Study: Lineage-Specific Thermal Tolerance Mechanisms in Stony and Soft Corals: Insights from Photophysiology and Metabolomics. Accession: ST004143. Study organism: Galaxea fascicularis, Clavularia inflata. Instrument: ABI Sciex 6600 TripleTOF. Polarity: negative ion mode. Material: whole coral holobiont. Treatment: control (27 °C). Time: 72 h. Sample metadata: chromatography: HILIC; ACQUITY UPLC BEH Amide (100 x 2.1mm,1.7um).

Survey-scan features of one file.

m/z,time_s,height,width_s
945.511,185,9.1e5,10
355.984,185,8.0e5,13
1053.013,185,7.4e5,11
225.052,185,7.0e5,4
125.946,185,6.7e5,22
101.024,186,1.2e7,3
551.243,186,6.9e6,4
103.015,186,3.9e6,3
346.024,186,2.2e6,3
154.051,186,8.7e5,3
198.041,186,6.9e5,22
429.153,186,6.3e5,7
162.839,186,6.2e5,10
232.971,186,1.3e7,3
179.032,186,3.8e6,3
574.215,186,3.8e6,3
522.274,186,3.6e6,3
88.004,186,3.2e6,13
562.233,186,1.5e6,3
126.031,186,1.2e6,195
145.014,186,1.1e6,3
287.054,186,1.0e6,15
142.051,186,1.0e6,5
161.036,186,8.8e5,21
111.031,186,7.6e5,7
138.031,186,6.6e5,24
185.047,186,6.1e5,38
558.238,187,7.3e6,3
474.344,187,6.4e6,3
524.336,187,3.6e6,3
576.212,187,3.2e6,3
522.260,187,2.7e6,3
483.309,187,2.2e6,12
297.040,187,1.9e6,3
602.302,187,1.9e6,3
524.258,187,1.5e6,3
255.233,187,1.4e6,34
259.990,187,1.1e6,3
361.125,187,1.1e6,3
205.025,187,8.7e5,7
